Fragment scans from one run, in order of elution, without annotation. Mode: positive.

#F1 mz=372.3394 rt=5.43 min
(372.338, 13) (301.281, 7) (300.276, 12) (299.050, 9) (286.992, 5)
(285.994, 6) (285.255, 5) (284.997, 17) (284.254, 20) (283.252, 100)
(282.266, 39) (270.265, 10) (268.968, 9) (266.987, 11) (264.254, 8)
(252.257, 8) (116.080, 9) (109.072, 6)

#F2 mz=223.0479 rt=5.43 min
(210.974, 13) (209.994, 28) (208.994, 100) (208.014, 19) (207.014, 63)
(192.978, 17) (191.984, 15) (190.981, 58) (164.961, 17)

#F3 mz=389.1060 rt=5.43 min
(301.048, 3) (300.051, 7) (299.050, 35) (285.000, 3) (283.016, 4)
(282.041, 2) (281.039, 10) (265.006, 2) (227.023, 12) (226.027, 18)
(225.026, 100) (224.048, 8) (223.047, 38) (209.008, 3) (208.014, 3)
(207.015, 14) (167.035, 9) (149.023, 8)

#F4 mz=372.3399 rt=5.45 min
(372.342, 12) (299.052, 5) (286.992, 6) (286.002, 8) (284.996, 15)
(284.255, 27) (283.251, 100) (283.020, 7) (282.267, 21) (268.966, 9)
(266.987, 17) (264.247, 5) (73.013, 5)

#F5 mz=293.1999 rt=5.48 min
(293.200, 100) (173.114, 2) (165.106, 3) (164.100, 3) (163.090, 3)
(123.016, 2) (121.037, 5) (95.019, 11) (91.024, 2)

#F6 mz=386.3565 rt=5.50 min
(386.357, 14) (301.281, 7) (300.279, 39) (300.052, 4) (299.051, 28)
(283.270, 13) (283.019, 14) (282.267, 55) (281.039, 11) (270.267, 16)
(266.986, 4) (264.259, 9) (254.269, 5) (252.254, 17) (227.005, 7)
(225.027, 100) (223.048, 33) (208.017, 5) (207.014, 20) (167.034, 11)
(149.022, 7) (130.098, 22)

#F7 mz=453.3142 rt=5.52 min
(453.314, 100) (437.311, 2) (436.305, 6) (435.305, 23) (412.271, 4)
(411.266, 13) (393.251, 2) (375.237, 4) (321.195, 4) (275.152, 3)

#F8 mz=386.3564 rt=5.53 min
(386.356, 5) (301.285, 6) (300.279, 17) (300.052, 4) (299.048, 17)
(284.997, 4) (283.269, 6) (283.019, 11) (282.266, 32) (281.039, 9)
(270.266, 12) (264.255, 7) (254.269, 5) (252.254, 4) (227.005, 9)
(226.030, 11) (225.027, 100) (223.047, 25) (207.015, 17) (167.033, 8)
(149.021, 5) (130.097, 6)

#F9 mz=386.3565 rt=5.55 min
(386.357, 7) (350.334, 4) (324.315, 7) (300.278, 24) (300.053, 5)
(299.050, 30) (283.272, 4) (283.016, 7) (282.268, 29) (281.040, 6)
(270.269, 15) (264.257, 8) (254.267, 5) (252.255, 12) (227.009, 5)
(226.032, 7) (225.027, 100) (223.048, 33) (207.014, 25) (167.033, 10)
(149.022, 5) (130.098, 8)

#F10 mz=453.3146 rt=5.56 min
(453.315, 100) (451.334, 5) (435.303, 18) (412.270, 8) (411.262, 18)
(375.241, 5)

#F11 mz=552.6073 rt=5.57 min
(552.605, 100) (550.626, 6) (536.611, 3) (534.592, 9) (300.316, 5)
(297.322, 12) (297.229, 4) (296.321, 57) (282.303, 6)

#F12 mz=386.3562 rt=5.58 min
(386.354, 8) (324.319, 16) (300.278, 20) (299.050, 35) (285.001, 9)
(283.273, 4) (282.265, 37) (281.040, 13) (270.265, 8) (266.988, 5)
(264.256, 9) (252.255, 8) (227.008, 7) (226.025, 7) (225.027, 100)
(223.048, 36) (208.996, 6) (207.013, 10) (169.014, 6) (167.035, 9)
(149.021, 10) (130.098, 16)

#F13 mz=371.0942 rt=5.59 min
(355.060, 5) (324.316, 12) (304.008, 8) (303.008, 9) (300.050, 3)
(299.047, 15) (286.997, 8) (286.000, 19) (284.998, 100) (283.018, 8)
(281.038, 4) (270.965, 7) (269.962, 11) (268.965, 46) (267.986, 16)
(266.987, 55) (251.952, 5) (250.954, 8) (91.028, 16) (73.013, 35)

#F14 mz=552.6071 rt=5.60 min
(552.606, 100) (550.634, 5) (534.594, 7) (300.314, 3) (297.324, 10)
(296.320, 47) (80.916, 2)

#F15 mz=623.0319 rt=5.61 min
(623.031, 100) (558.016, 28) (541.008, 11) (540.005, 88) (478.983, 4)
(477.986, 33) (475.990, 19) (457.979, 5) (455.983, 16) (415.968, 13)
(413.971, 11) (393.964, 19) (373.958, 5) (353.947, 5) (351.953, 8)
(333.939, 4) (331.944, 11) (329.948, 4) (311.937, 4) (290.915, 4)
(289.932, 7) (269.924, 4)

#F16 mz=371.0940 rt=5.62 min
(324.321, 6) (305.008, 4) (303.009, 16) (300.056, 3) (299.049, 19)
(286.996, 12) (285.998, 26) (284.998, 100) (284.023, 3) (283.019, 5)
(281.040, 3) (270.964, 7) (269.965, 7) (268.965, 48) (267.987, 10)
(266.985, 39) (250.953, 6) (149.023, 2) (91.027, 9) (80.917, 2)
(74.013, 3) (73.013, 25)

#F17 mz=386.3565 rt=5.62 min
(324.317, 16) (300.278, 12) (300.047, 8) (299.050, 34) (284.997, 58)
(283.020, 11) (282.266, 15) (281.037, 12) (270.266, 5) (268.967, 33)
(267.986, 6) (266.987, 14) (254.276, 7) (227.004, 6) (226.028, 13)
(225.027, 100) (223.047, 37) (207.016, 18) (167.036, 14) (149.023, 9)
(130.097, 6) (73.013, 5)

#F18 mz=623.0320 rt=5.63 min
(623.030, 100) (559.017, 4) (558.016, 32) (541.006, 11) (540.004, 94)
(478.986, 4) (477.985, 35) (475.991, 20) (457.978, 7) (455.983, 18)
(415.966, 11) (413.971, 14) (393.965, 19) (373.957, 4) (351.952, 10)
(333.941, 4) (331.944, 10) (311.937, 4) (290.916, 4) (289.932, 6)
(287.936, 4) (269.924, 4)

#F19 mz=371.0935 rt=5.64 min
(325.329, 4) (324.319, 24) (303.009, 12) (301.051, 4) (300.049, 4)
(299.050, 12) (286.996, 15) (285.996, 21) (284.999, 100) (283.025, 7)
(282.037, 4) (278.962, 4) (270.952, 7) (269.969, 7) (268.966, 42)
(267.986, 8) (266.985, 32) (265.010, 4) (250.952, 5) (123.090, 4)
(91.027, 16) (73.014, 31)

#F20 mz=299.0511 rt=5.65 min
(299.052, 11) (286.991, 10) (285.999, 12) (284.998, 39) (284.014, 3)
(283.023, 14) (281.039, 10) (278.961, 6) (270.962, 16) (270.273, 4)
(269.964, 28) (268.965, 100) (267.988, 9) (266.988, 34) (265.006, 6)
(251.956, 3) (250.954, 20) (248.978, 4) (240.933, 5) (225.026, 8)
(123.093, 3) (91.027, 4)

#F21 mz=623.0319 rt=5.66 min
(623.032, 100) (558.015, 28) (541.006, 10) (540.004, 83) (478.983, 4)
(477.986, 32) (475.990, 19) (457.981, 5) (455.982, 16) (415.968, 12)
(413.972, 12) (395.961, 4) (393.964, 20) (373.957, 4) (353.947, 5)
(351.953, 7) (331.945, 11) (311.938, 4) (290.917, 4) (289.932, 7)
(287.936, 4) (269.926, 4)

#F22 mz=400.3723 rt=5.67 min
(400.374, 17) (382.362, 6) (364.346, 3) (301.282, 13) (300.279, 70)
(284.273, 3) (283.271, 21) (282.267, 100) (271.270, 4) (270.267, 26)
(265.257, 5) (264.255, 17) (254.271, 13) (253.258, 4) (252.254, 18)
(240.251, 2) (145.119, 2) (144.115, 31) (142.099, 3) (100.084, 2)
(95.055, 6)

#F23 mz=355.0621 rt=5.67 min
(284.996, 100) (269.970, 58) (266.984, 67) (85.071, 36)

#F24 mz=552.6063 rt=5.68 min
(552.607, 100) (550.627, 4) (535.597, 3) (534.598, 12) (324.350, 3)
(301.315, 2) (300.320, 4) (297.324, 7) (296.321, 47) (282.305, 2)
(132.962, 2)

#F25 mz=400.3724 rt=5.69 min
(400.373, 18) (382.363, 5) (364.351, 4) (301.282, 14) (300.279, 65)
(283.270, 18) (282.267, 100) (271.270, 5) (270.267, 27) (265.248, 3)
(264.256, 18) (254.270, 10) (253.257, 3) (252.255, 18) (145.119, 3)
(144.115, 38) (142.100, 3) (109.074, 3) (97.072, 3) (95.055, 5)
(83.053, 3) (60.009, 4)

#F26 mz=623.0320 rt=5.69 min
(623.032, 100) (558.015, 28) (541.007, 11) (540.004, 85) (478.983, 5)
(477.986, 35) (475.990, 19) (457.980, 6) (455.984, 18) (415.966, 12)
(413.972, 12) (393.963, 22) (353.949, 5) (351.952, 9) (331.944, 10)
(289.931, 6) (287.936, 4) (269.923, 4) (125.966, 4)

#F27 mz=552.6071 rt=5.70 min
(552.607, 100) (550.626, 7) (535.604, 4) (534.592, 10) (325.351, 2)
(300.317, 4) (297.322, 11) (296.322, 67) (282.306, 2)

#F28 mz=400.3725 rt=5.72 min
(400.371, 19) (382.359, 5) (364.352, 3) (302.288, 3) (301.283, 12)
(300.279, 62) (283.270, 15) (282.267, 100) (271.268, 5) (270.266, 26)
(265.254, 3) (264.256, 18) (254.271, 11) (252.254, 19) (144.115, 33)
(142.099, 4) (97.073, 4) (95.056, 4) (93.040, 3) (83.054, 3)
(81.038, 3) (60.010, 3)

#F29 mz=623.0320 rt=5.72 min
(623.032, 100) (558.015, 26) (541.006, 9) (540.004, 80) (477.985, 29)
(475.991, 17) (457.981, 5) (455.983, 13) (415.967, 12) (413.971, 10)
(393.965, 18) (353.948, 5) (351.952, 8) (331.945, 9) (291.928, 4)
(289.932, 4)

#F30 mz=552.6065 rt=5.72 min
(552.605, 100) (550.631, 7) (536.611, 1) (535.609, 2) (534.598, 9)
(324.350, 3) (301.314, 2) (300.319, 6) (297.325, 11) (296.320, 49)
(268.288, 1) (95.056, 2)

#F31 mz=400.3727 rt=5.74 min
(400.371, 18) (382.360, 6) (364.347, 6) (336.357, 3) (334.340, 3)
(301.282, 15) (300.278, 66) (283.270, 23) (282.267, 100) (271.270, 4)
(270.266, 25) (265.257, 4) (265.242, 4) (264.254, 17) (254.269, 8)
(253.259, 3) (252.255, 14) (144.115, 41) (121.074, 4) (107.059, 3)
(95.055, 6) (83.053, 3)

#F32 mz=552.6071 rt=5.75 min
(552.607, 100) (550.630, 7) (535.592, 3) (534.596, 8) (324.352, 4)
(300.315, 7) (298.327, 2) (297.323, 15) (296.321, 68) (282.302, 2)

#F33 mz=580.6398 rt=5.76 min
(580.638, 100) (578.666, 11) (577.420, 5) (563.624, 4) (562.630, 5)
(354.389, 3) (353.393, 3) (352.391, 4) (328.348, 6) (325.365, 4)
(324.354, 12) (300.319, 3) (297.324, 4) (296.318, 26) (268.288, 11)

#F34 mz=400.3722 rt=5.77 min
(400.372, 18) (383.369, 3) (382.360, 5) (301.284, 11) (300.278, 64)
(283.270, 18) (282.267, 100) (271.270, 4) (270.267, 29) (265.256, 4)
(264.256, 18) (254.270, 11) (253.259, 4) (252.254, 16) (240.255, 3)
(145.118, 3) (144.115, 29) (142.099, 3) (95.056, 4) (93.040, 3)
(83.054, 3) (60.010, 3)

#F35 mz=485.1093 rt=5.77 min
(485.108, 100) (361.020, 1) (358.056, 1) (357.061, 1) (356.060, 1)
(302.049, 1) (301.050, 5) (300.053, 3) (299.050, 3) (298.084, 1)
(286.998, 1) (283.040, 1) (282.036, 1) (227.025, 5) (226.027, 2)
(225.041, 5) (224.048, 2) (223.048, 4) (209.013, 1) (207.013, 1)
(73.014, 1)

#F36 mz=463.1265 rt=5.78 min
(356.063, 4) (355.061, 11) (301.049, 16) (300.051, 30) (299.051, 100)
(297.072, 5) (285.998, 4) (284.998, 15) (283.023, 9) (282.040, 9)
(281.039, 29) (266.986, 6) (227.023, 9) (226.027, 20) (225.027, 84)
(224.049, 13) (223.047, 60) (208.016, 3) (207.015, 16) (167.035, 7)
(149.022, 6) (73.013, 3)

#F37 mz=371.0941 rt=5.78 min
(355.064, 8) (303.012, 13) (301.047, 7) (300.054, 6) (299.051, 38)
(286.993, 10) (285.997, 25) (284.997, 100) (283.017, 15) (282.041, 4)
(281.039, 9) (270.964, 6) (269.966, 5) (268.966, 25) (267.989, 9)
(266.985, 38) (250.951, 5) (225.028, 9) (169.015, 5) (167.034, 13)
(149.022, 9) (73.014, 23)

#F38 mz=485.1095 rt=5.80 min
(485.109, 100) (358.058, 1) (357.060, 1) (303.047, 1) (302.050, 2)
(301.048, 6) (300.053, 2) (299.051, 2) (286.996, 1) (284.034, 1)
(283.037, 2) (282.041, 1) (281.038, 1) (228.025, 1) (227.026, 4)
(226.029, 2) (225.034, 3) (224.048, 2) (223.048, 3) (209.013, 1)
(208.017, 1)

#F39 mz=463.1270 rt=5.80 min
(356.061, 4) (355.062, 11) (301.049, 16) (300.051, 30) (299.051, 100)
(297.071, 5) (285.999, 4) (284.998, 16) (283.023, 8) (282.040, 10)
(281.039, 33) (266.986, 7) (227.023, 10) (226.028, 18) (225.027, 87)
(224.048, 13) (223.048, 61) (208.016, 4) (207.015, 18) (167.035, 8)
(149.022, 7) (73.013, 3)

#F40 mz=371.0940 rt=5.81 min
(355.061, 5) (303.010, 10) (301.051, 6) (300.051, 6) (299.050, 36)
(286.995, 13) (285.997, 21) (284.998, 100) (283.019, 10) (281.040, 10)
(269.967, 6) (268.966, 27) (267.987, 7) (266.986, 41) (265.006, 5)
(250.955, 5) (169.013, 5) (167.035, 12) (151.004, 4) (149.020, 7)
(91.027, 11) (73.014, 22)

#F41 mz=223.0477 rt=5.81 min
(214.969, 4) (210.991, 7) (209.994, 16) (208.994, 100) (208.016, 13)
(207.015, 68) (196.957, 6) (192.982, 4) (191.982, 11) (190.982, 66)
(189.003, 3) (180.961, 2) (169.014, 9) (164.964, 2) (151.001, 7)
(132.990, 3) (73.013, 5)

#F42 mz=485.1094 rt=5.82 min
(485.109, 100) (357.061, 1) (303.054, 1) (302.047, 2) (301.048, 8)
(300.052, 3) (299.051, 4) (286.996, 1) (285.010, 1) (283.035, 2)
(282.038, 1) (281.041, 1) (228.026, 1) (227.026, 5) (226.027, 4)
(225.044, 5) (224.049, 2) (223.047, 5) (209.013, 1) (207.014, 1)
(169.033, 1)

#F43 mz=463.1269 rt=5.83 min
(356.062, 4) (355.062, 10) (301.049, 16) (300.051, 28) (299.051, 100)
(297.071, 5) (285.999, 4) (284.998, 15) (283.022, 9) (282.040, 9)
(281.039, 32) (266.986, 6) (227.023, 10) (226.028, 17) (225.027, 89)
(224.048, 13) (223.048, 61) (208.016, 4) (207.015, 18) (167.034, 7)
(149.022, 7) (73.014, 3)

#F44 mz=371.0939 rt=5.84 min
(355.062, 6) (303.008, 13) (301.048, 6) (300.050, 9) (299.050, 36)
(286.998, 12) (285.999, 22) (284.997, 100) (283.019, 13) (281.041, 11)
(270.966, 6) (269.965, 7) (268.966, 30) (267.988, 8) (266.986, 44)
(225.029, 5) (169.016, 5) (167.035, 16) (151.002, 4) (149.022, 8)
(91.027, 10) (73.013, 19)

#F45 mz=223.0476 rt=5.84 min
(214.970, 3) (210.991, 8) (209.995, 17) (208.995, 100) (208.016, 10)
(207.015, 58) (196.958, 7) (194.977, 4) (192.979, 5) (191.982, 8)
(190.982, 64) (189.003, 2) (180.961, 3) (178.946, 3) (170.993, 3)
(169.013, 11) (164.964, 3) (151.001, 6) (132.990, 3) (73.014, 4)

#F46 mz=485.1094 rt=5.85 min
(485.109, 100) (357.062, 2) (303.053, 1) (302.051, 2) (301.047, 8)
(300.050, 3) (299.051, 3) (286.998, 1) (285.007, 1) (284.029, 1)
(283.038, 2) (282.041, 1) (281.039, 1) (268.984, 1) (228.022, 1)
(227.024, 6) (226.028, 3) (225.032, 4) (224.050, 3) (223.048, 5)
(209.012, 1) (151.020, 1)

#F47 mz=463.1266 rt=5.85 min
(356.060, 3) (355.061, 8) (301.049, 15) (300.052, 28) (299.051, 100)
(297.072, 3) (285.998, 4) (284.998, 15) (283.022, 8) (282.041, 8)
(281.039, 25) (266.987, 6) (227.024, 9) (226.028, 18) (225.027, 91)
(224.048, 11) (223.047, 57) (208.015, 3) (207.015, 19) (167.034, 7)
(149.022, 8) (73.013, 3)

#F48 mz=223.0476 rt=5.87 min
(214.966, 4) (210.994, 9) (209.996, 18) (208.995, 100) (208.017, 10)
(207.015, 75) (196.956, 5) (194.976, 2) (192.981, 3) (191.983, 5)
(190.982, 76) (189.004, 6) (180.959, 4) (178.943, 3) (169.013, 12)
(164.964, 3) (151.002, 4) (91.027, 3) (73.014, 3)

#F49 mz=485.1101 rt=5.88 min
(485.110, 100) (301.051, 9) (299.054, 4) (227.030, 5) (226.029, 5)
(100.082, 4)

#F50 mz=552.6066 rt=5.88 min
(552.607, 100) (550.629, 7) (535.599, 3) (534.595, 10) (324.344, 2)
(301.314, 1) (300.314, 7) (297.324, 15) (296.321, 56) (282.304, 1)

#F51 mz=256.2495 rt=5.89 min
(256.251, 100) (212.222, 4) (107.056, 4) (102.061, 5) (88.045, 13)

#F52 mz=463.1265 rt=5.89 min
(359.024, 4) (355.063, 7) (301.050, 13) (300.050, 35) (299.050, 91)
(297.070, 4) (286.004, 3) (284.997, 9) (283.018, 10) (282.041, 7)
(281.040, 28) (266.985, 5) (227.024, 11) (226.028, 15) (225.027, 100)
(224.050, 9) (223.049, 51) (208.018, 3) (207.016, 14) (167.035, 7)
(149.024, 3) (73.015, 4)

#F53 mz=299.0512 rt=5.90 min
(299.051, 100) (286.997, 6) (286.015, 7) (285.015, 19) (284.017, 26)
(283.019, 90) (282.040, 13) (281.039, 38) (269.979, 8) (268.983, 16)
(267.986, 20) (266.986, 84) (266.008, 7) (265.006, 34) (256.250, 6)
(248.979, 10) (227.005, 7) (225.028, 34) (223.008, 7) (207.015, 5)
(91.027, 6) (73.013, 8)

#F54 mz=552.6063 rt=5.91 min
(552.607, 100) (550.628, 5) (536.595, 2) (535.597, 3) (534.596, 6)
(301.320, 2) (300.316, 4) (298.327, 2) (297.326, 10) (296.320, 41)
(282.302, 1) (268.282, 1)

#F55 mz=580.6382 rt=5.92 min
(580.639, 100) (578.653, 9) (564.643, 2) (563.629, 3) (562.627, 7)
(356.385, 1) (353.386, 1) (352.382, 4) (338.361, 1) (328.350, 2)
(325.355, 6) (324.352, 15) (297.324, 5) (296.321, 16) (268.287, 5)

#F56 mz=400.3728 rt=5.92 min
(400.370, 8) (312.287, 23) (311.284, 100) (300.272, 6) (282.269, 12)
(270.265, 6) (144.118, 4) (95.055, 4) (85.069, 3)

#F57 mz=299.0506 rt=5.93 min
(299.050, 100) (285.014, 12) (284.019, 16) (283.018, 69) (282.037, 9)
(281.039, 41) (268.983, 9) (267.989, 13) (266.986, 50) (266.005, 6)
(265.007, 31) (256.251, 4) (250.975, 3) (249.975, 4) (248.976, 16)
(246.999, 2) (228.988, 2) (227.021, 6) (226.026, 8) (225.026, 24)
(207.015, 4) (73.014, 8)

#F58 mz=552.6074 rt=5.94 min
(552.606, 100) (550.623, 5) (536.603, 1) (535.598, 3) (534.597, 9)
(324.350, 2) (301.319, 2) (300.315, 5) (298.325, 1) (297.324, 12)
(296.321, 55) (282.303, 2) (268.287, 2)

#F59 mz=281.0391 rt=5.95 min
(281.037, 26) (268.983, 6) (267.985, 16) (266.986, 100) (266.008, 7)
(265.009, 37) (249.979, 4) (248.976, 21) (227.006, 9) (226.030, 6)
(225.027, 32) (224.013, 4) (223.012, 5) (207.013, 12) (149.001, 6)
(109.074, 4) (91.028, 7) (73.014, 7)

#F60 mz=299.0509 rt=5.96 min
(299.051, 100) (286.015, 4) (285.019, 13) (284.019, 28) (283.019, 84)
(282.039, 13) (281.038, 43) (268.984, 8) (267.989, 20) (266.986, 68)
(266.007, 6) (265.005, 41) (248.975, 17) (228.985, 6) (227.027, 8)
(227.007, 7) (226.028, 10) (225.029, 30) (208.993, 4) (207.015, 7)
(91.027, 4) (73.013, 13)

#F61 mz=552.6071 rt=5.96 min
(552.607, 100) (550.629, 5) (535.598, 4) (534.597, 10) (300.315, 6)
(297.325, 12) (296.320, 49) (282.301, 2) (268.287, 3)

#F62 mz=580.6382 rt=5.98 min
(580.638, 100) (578.659, 10) (564.644, 1) (563.631, 3) (562.631, 7)
(558.013, 1) (356.387, 2) (353.384, 1) (352.386, 6) (338.369, 2)
(328.347, 3) (325.353, 4) (324.353, 15) (300.315, 2) (297.325, 3)
(296.320, 21) (272.283, 2) (269.290, 2) (268.287, 6)

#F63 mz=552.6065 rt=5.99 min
(552.607, 100) (550.623, 6) (535.599, 3) (534.599, 9) (324.352, 1)
(301.323, 1) (300.315, 6) (297.325, 10) (296.320, 47) (282.303, 2)
(268.288, 2)

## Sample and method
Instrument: impact HD
This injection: run type: standard; material: EQPQKE standard mix
Dataset: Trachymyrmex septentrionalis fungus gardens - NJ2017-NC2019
